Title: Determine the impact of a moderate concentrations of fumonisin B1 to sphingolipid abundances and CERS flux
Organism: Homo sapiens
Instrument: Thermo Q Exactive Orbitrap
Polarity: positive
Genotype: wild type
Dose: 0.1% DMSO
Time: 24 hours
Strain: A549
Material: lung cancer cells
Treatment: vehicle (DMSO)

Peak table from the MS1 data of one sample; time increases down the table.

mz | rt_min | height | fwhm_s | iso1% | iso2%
489.304 | 5.07 | 8.0e5 | 14 | 18 | 12
533.330 | 5.07 | 7.5e5 | 14 | 14 | 12
577.356 | 5.07 | 5.5e5 | 14 | - | -
325.237 | 5.07 | 3.5e5 | 7 | 15 | -
574.407 | 5.07 | 2.9e5 | 14 | 16 | -
593.330 | 5.07 | 2.3e5 | 13 | - | -
386.254 | 5.07 | 1.9e5 | 36 | - | -
446.282 | 5.07 | 1.7e5 | 14 | - | -
283.121 | 5.14 | 1.6e5 | 33 | - | -
362.254 | 5.14 | 1.5e5 | 58 | - | -
239.107 | 5.15 | 2.5e5 | 5 | - | -
263.056 | 5.16 | 5.8e5 | 34 | - | -
269.175 | 5.16 | 3.7e5 | 5 | 12 | -
224.063 | 5.16 | 3.3e5 | 34 | - | -
550.323 | 5.16 | 3.1e5 | 24 | - | -
478.330 | 5.16 | 2.4e5 | 10 | 46 | -
456.819 | 5.16 | 2.2e5 | 10 | - | -
327.008 | 5.16 | 2.0e5 | 7 | - | -
329.005 | 5.16 | 1.9e5 | 8 | - | -
474.307 | 5.16 | 1.6e5 | 84 | - | -
313.238 | 5.19 | 1.0e6 | 7 | 18 | -
434.304 | 5.19 | 6.5e5 | 11 | - | -
456.317 | 5.19 | 4.2e5 | 11 | - | -
330.264 | 5.19 | 3.8e5 | 7 | 18 | -
335.219 | 5.19 | 2.2e5 | 6 | - | -
416.301 | 5.19 | 1.8e5 | 18 | 22 | -
402.249 | 5.20 | 5.2e5 | 18 | 18 | -
305.232 | 5.20 | 1.6e5 | 11 | - | -
390.278 | 5.21 | 9.0e5 | 11 | - | -
322.259 | 5.21 | 4.0e5 | 12 | - | -
404.265 | 5.21 | 2.9e5 | 41 | - | -
412.291 | 5.22 | 8.6e5 | 11 | 45 | -
350.218 | 5.22 | 2.1e5 | 13 | - | -
368.265 | 5.22 | 2.0e5 | 11 | 34 | -
327.214 | 5.22 | 1.8e5 | 10 | - | -
718.496 | 5.24 | 7.1e5 | 10 | 40 | 8
406.244 | 5.24 | 4.0e5 | 27 | 18 | -
390.779 | 5.24 | 3.7e5 | 11 | 25 | -
434.806 | 5.24 | 2.9e5 | 11 | - | -
566.318 | 5.24 | 1.5e5 | 24 | 29 | -
630.443 | 5.25 | 1.7e6 | 9 | 30 | 6
366.285 | 5.25 | 1.3e6 | 11 | 17 | -
674.469 | 5.25 | 1.2e6 | 9 | 31 | 8
476.286 | 5.25 | 6.9e5 | 16 | 21 | -
499.368 | 5.25 | 6.8e5 | 9 | 17 | -
415.267 | 5.25 | 5.1e5 | 9 | 16 | -
411.315 | 5.25 | 4.9e5 | 8 | 9 | -
359.164 | 5.25 | 4.6e5 | 5 | 23 | -
371.241 | 5.25 | 4.2e5 | 11 | 19 | -
327.253 | 5.25 | 3.2e5 | 7 | 19 | -
315.217 | 5.25 | 2.4e5 | 9 | 19 | -
349.235 | 5.25 | 1.7e5 | 6 | - | -
635.398 | 5.25 | 1.5e5 | 9 | - | -
591.372 | 5.26 | 2.0e5 | 9 | - | -
349.259 | 5.26 | 1.9e5 | 10 | - | -
543.394 | 5.28 | 7.0e5 | 9 | 16 | -
459.293 | 5.28 | 4.6e5 | 9 | 16 | -
503.320 | 5.28 | 3.5e5 | 10 | 21 | -
547.346 | 5.29 | 2.9e5 | 9 | 17 | -
335.164 | 5.29 | 1.9e5 | 6 | 27 | -
552.385 | 5.32 | 3.6e5 | 8 | 55 | -
531.375 | 5.32 | 1.8e5 | 8 | - | -
530.372 | 5.33 | 1.0e6 | 9 | 55 | -
508.359 | 5.34 | 2.0e6 | 9 | 51 | -
295.227 | 5.34 | 3.1e5 | 11 | 17 | -
332.243 | 5.40 | 2.2e5 | 24 | 16 | -
418.280 | 5.40 | 2.2e5 | 27 | 23 | -
442.320 | 5.41 | 1.4e6 | 9 | 12 | -
442.821 | 5.44 | 6.0e5 | 8 | - | -
420.307 | 5.45 | 7.4e5 | 10 | 43 | -
337.178 | 5.45 | 2.5e5 | 5 | 34 | -
285.243 | 5.45 | 2.4e5 | 23 | 18 | -
277.180 | 5.46 | 4.2e5 | 5 | 16 | -
271.227 | 5.46 | 4.1e5 | 23 | - | -
221.117 | 5.46 | 2.5e5 | 5 | 15 | -
283.191 | 5.46 | 1.8e5 | 6 | - | -
293.209 | 5.46 | 1.7e5 | 34 | - | -
398.293 | 5.47 | 4.5e5 | 10 | 46 | -
294.207 | 5.47 | 2.0e5 | 4 | - | -
376.280 | 5.47 | 2.5e5 | 11 | 46 | -
734.527 | 5.48 | 1.1e6 | 11 | - | -
492.281 | 5.48 | 7.0e5 | 19 | 22 | -
418.244 | 5.48 | 3.7e5 | 10 | 19 | -
359.165 | 5.51 | 6.7e5 | 5 | 26 | -
735.530 | 5.51 | 3.5e5 | 12 | - | -
341.154 | 5.51 | 2.7e5 | 5 | 25 | -
383.280 | 5.51 | 2.5e5 | 8 | 24 | -
400.306 | 5.51 | 2.4e5 | 8 | 21 | -
381.147 | 5.51 | 2.3e5 | 5 | 22 | -
255.232 | 5.52 | 2.2e5 | 30 | 16 | -
646.475 | 5.53 | 1.9e6 | 11 | 32 | -
690.501 | 5.53 | 1.5e6 | 10 | 30 | 6
297.243 | 5.53 | 1.2e6 | 6 | 16 | -
325.201 | 5.53 | 7.0e5 | 5 | 16 | -
279.232 | 5.53 | 2.7e5 | 7 | 19 | -
329.232 | 5.53 | 1.8e5 | 10 | - | -
537.380 | 5.53 | 1.7e5 | 8 | 50 | -
314.269 | 5.53 | 1.6e5 | 6 | - | -
277.216 | 5.55 | 1.7e5 | 18 | 22 | -
515.367 | 5.56 | 5.0e5 | 7 | 54 | -
